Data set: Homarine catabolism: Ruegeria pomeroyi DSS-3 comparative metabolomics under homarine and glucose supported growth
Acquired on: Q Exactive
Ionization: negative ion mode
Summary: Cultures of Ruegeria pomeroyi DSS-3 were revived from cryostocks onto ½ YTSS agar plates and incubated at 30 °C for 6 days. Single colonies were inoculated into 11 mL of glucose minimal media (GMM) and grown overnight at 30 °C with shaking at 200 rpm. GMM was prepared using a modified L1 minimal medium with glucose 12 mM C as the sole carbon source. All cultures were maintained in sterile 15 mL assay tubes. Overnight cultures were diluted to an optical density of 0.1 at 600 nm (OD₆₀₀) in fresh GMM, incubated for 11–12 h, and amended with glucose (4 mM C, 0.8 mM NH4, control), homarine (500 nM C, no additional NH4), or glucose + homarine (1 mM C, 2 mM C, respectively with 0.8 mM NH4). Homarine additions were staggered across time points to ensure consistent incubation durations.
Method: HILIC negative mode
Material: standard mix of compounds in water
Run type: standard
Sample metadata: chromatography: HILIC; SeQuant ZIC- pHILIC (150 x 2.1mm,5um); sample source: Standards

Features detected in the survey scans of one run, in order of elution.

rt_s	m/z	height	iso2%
161	152.0456	4.4e4	-
161	87.0188	4.0e4	-
162	207.9891	5.6e4	-
162	61.0152	4.5e4	-
162	130.0400	2.1e5	-
162	131.0353	1.7e5	-
162	186.0777	1.2e5	-
162	144.0557	1.0e5	-
162	173.0458	7.5e4	-
162	90.0085	6.5e4	-
162	172.0621	6.2e4	-
162	187.0617	5.3e4	-
162	160.0506	4.7e4	-
162	185.0822	4.6e4	-
162	170.9960	4.4e4	-
163	171.0667	1.5e5	-
163	177.0773	8.7e4	-
163	146.0350	5.6e4	-
163	265.1574	4.3e4	-
163	84.0191	3.8e4	-
164	153.9806	2.5e5	-
166	241.2170	5.5e4	-
167	61.0271	5.0e4	-
167	94.0286	3.7e4	-
168	162.0777	5.4e4	-
168	339.1998	4.2e4	-
169	214.0800	1.4e5	-
170	121.0396	2.3e5	-
170	117.9275	1.3e5	-
170	67.0289	6.9e4	-
170	285.2708	5.4e4	-
170	164.0344	5.4e4	-
170	112.0392	4.4e4	-
170	85.0395	3.9e4	-
170	138.0299	3.8e4	-
171	96.9589	5.0e4	-
172	226.9206	4.2e4	-
173	235.9532	4.5e4	-
173	157.0861	4.1e4	-
175	61.0159	8.0e4	-
175	238.1275	6.2e4	-
175	283.6295	3.8e4	-
175	68.9945	3.7e4	-
177	76.9868	5.3e4	-
177	162.9592	4.7e4	-
177	95.9749	4.6e4	-
178	135.0302	4.6e4	-
178	87.0188	4.5e4	-
179	200.0936	4.0e4	-
182	226.9173	4.0e4	-
183	161.0458	4.2e4	-
184	77.9684	4.4e4	-
185	71.0126	6.4e4	-
187	142.9633	1.0e5	-
187	61.0270	4.4e4	-
188	94.0286	3.9e4	-
188	173.0459	3.8e4	-
189	339.1997	4.4e4	-
189	474.2856	3.9e4	-
190	93.0333	1.5e5	-
190	162.9497	4.8e4	-
190	226.9136	4.4e4	-
191	126.0379	2.0e5	-
191	127.0389	3.7e4	-
192	76.9868	1.2e5	-
192	68.9945	4.5e4	-
192	165.0192	4.1e4	-
192	117.0182	1.1e5	-
192	257.2392	5.4e4	-
193	170.9960	4.2e4	-
194	85.0395	4.9e4	-
195	161.0459	5.4e4	-
195	146.0350	5.2e4	-
195	140.0455	5.0e4	-
195	183.0669	3.9e4	-
195	216.0887	3.8e4	-
195	115.0502	3.7e4	-
196	213.0736	1.6e5	-
196	146.0238	5.0e4	-
196	123.0189	4.5e4	-
196	78.9657	4.0e4	-
197	162.0777	7.2e4	-
197	67.0289	6.9e4	-
197	165.0773	6.2e4	-
197	161.0824	5.2e4	-
197	135.0302	5.1e4	-
197	112.0392	4.4e4	-
197	294.1792	3.9e4	-
197	236.1244	3.8e4	-
197	164.0820	3.8e4	-
197	126.9039	3.8e4	-
198	136.9904	9.7e4	-
199	101.0596	1.4e5	-
199	61.0169	9.8e4	-
199	226.9099	4.8e4	-
200	115.0057	4.8e4	-
201	61.0040	6.3e4	-
201	206.0464	5.5e4	-
202	61.0260	4.3e4	-
202	84.0272	3.9e4	-
202	235.9531	3.9e4	-
202	87.0188	3.8e4	-
202	188.9388	4.8e4	-
203	205.1592	2.5e5	-
205	118.9258	4.4e4	-
206	154.9464	1.3e5	-
206	146.9650	8.2e4	-
206	271.2278	3.9e4	-
206	173.9566	3.8e4	-
208	138.0662	1.6e5	-
208	114.0184	1.2e5	-
208	133.0590	5.9e4	-
208	162.9592	5.1e4	-
208	191.0932	4.1e4	-
208	226.9059	4.0e4	-
208	337.3306	3.7e4	-
209	93.0333	1.6e5	-
209	172.0620	7.8e4	-
209	146.0349	6.5e4	-
209	202.0727	5.2e4	-
209	164.0820	4.4e4	-
209	118.0035	4.2e4	-
209	132.0193	4.0e4	-
209	339.2001	3.7e4	-
209	185.0822	3.7e4	-
210	149.0591	2.2e5	-
210	248.0799	6.1e4	-
210	247.9880	4.6e4	-
210	216.0885	3.9e4	-
211	211.0579	2.8e5	-
211	133.0382	2.5e5	-
211	95.9749	4.3e4	-
212	132.0304	5.6e4	-
212	171.1017	4.1e4	-
213	165.0773	6.0e4	-
213	68.9945	4.7e4	-
213	87.0188	4.1e4	-
214	200.0936	5.7e4	-
214	294.1791	4.7e4	-
214	61.0107	4.5e4	-
214	121.0508	2.3e5	-
214	138.0298	4.1e4	-
215	122.9664	6.8e4	-
216	61.0168	9.1e4	-
216	188.0561	3.7e4	-
218	164.0345	3.7e4	-
219	68.0129	3.4e5	-
219	172.9571	2.9e5	-
219	65.9973	2.5e5	-
219	111.0552	2.0e5	-
219	99.0188	1.5e5	-
219	168.0494	8.6e4	-
219	272.8830	6.5e4	-
219	194.9392	5.6e4	-
219	285.2705	4.8e4	-
219	61.0065	3.9e4	-
220	66.0085	2.2e5	-
220	107.0239	1.6e5	-
220	98.0348	5.1e4	-
220	474.2854	4.9e4	-
220	85.0395	4.8e4	-
220	139.0503	4.7e4	-
220	184.0620	4.5e4	-
220	248.0798	3.9e4	-
221	110.9745	1.9e5	-
221	186.0777	1.8e5	-
221	147.0666	1.7e5	-
221	198.0778	9.6e4	-
221	189.0774	7.4e4	-
222	148.0508	2.2e5	-
222	138.0662	2.0e5	-
222	76.9868	1.5e5	-
222	61.0028	9.1e4	-
222	161.0824	7.0e4	-
222	138.0299	7.0e4	-
222	123.0188	5.3e4	-
222	119.0239	5.1e4	-
222	89.0133	4.9e4	-
222	120.0192	4.8e4	-
222	84.0272	4.7e4	-
222	170.9961	4.0e4	-
222	210.0782	3.9e4	-
223	135.9700	5.9e4	-
224	61.0170	1.1e5	-
224	96.9836	5.8e4	-
224	173.0459	5.2e4	-
224	121.0032	4.3e4	-
225	90.0085	8.2e4	-
228	124.0505	2.2e5	-
228	108.0555	1.4e5	-
228	67.0289	1.0e5	-
228	164.0457	7.5e4	-
228	190.0727	6.7e4	-
228	146.0350	6.3e4	-
228	135.0554	6.2e4	-
228	174.0777	5.5e4	-
228	146.0237	4.4e4	-
228	104.0242	4.2e4	-
228	265.1572	4.1e4	-
229	82.9529	2.0e5	-
